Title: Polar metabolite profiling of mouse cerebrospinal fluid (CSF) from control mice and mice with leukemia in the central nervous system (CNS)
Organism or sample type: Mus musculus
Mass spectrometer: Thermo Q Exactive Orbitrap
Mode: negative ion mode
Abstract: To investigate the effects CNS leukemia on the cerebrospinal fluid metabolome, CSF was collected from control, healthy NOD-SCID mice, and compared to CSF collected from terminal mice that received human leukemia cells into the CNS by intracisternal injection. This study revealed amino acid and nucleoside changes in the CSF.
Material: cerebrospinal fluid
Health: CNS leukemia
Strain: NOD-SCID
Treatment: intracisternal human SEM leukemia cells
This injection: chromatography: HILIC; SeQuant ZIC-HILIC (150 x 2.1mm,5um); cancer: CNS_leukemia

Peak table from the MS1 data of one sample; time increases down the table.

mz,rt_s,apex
395.942,258,2.4e6
258.004,260,3.8e6
795.940,260,3.5e6
205.974,260,2.5e6
234.970,260,2.4e6
395.015,260,1.9e6
108.004,260,1.9e6
232.993,262,4.1e6
201.021,262,3.2e6
322.989,262,1.3e6
229.016,263,2.1e6
262.983,263,2.1e6
261.990,263,1.9e6
228.996,263,1.8e6
135.056,265,3.0e6
91.700,265,1.8e6
241.974,265,1.1e6
812.924,266,2.9e6
156.959,266,2.6e6
156.001,266,2.5e6
200.013,266,2.2e6
306.842,269,5.9e5
123.986,270,3.5e6
305.979,270,2.3e6
94.981,270,2.1e6
78.906,270,1.5e6
306.967,271,4.7e6
226.009,271,2.5e6
82.996,271,2.5e6
303.984,271,1.4e6
307.004,273,4.1e6
262.983,273,3.1e6
394.916,273,2.8e6
205.974,273,2.5e6
234.970,273,2.3e6
307.131,273,1.2e6
307.000,274,2.0e6
205.991,274,1.8e6
233.986,274,1.4e6
395.016,275,1.5e6
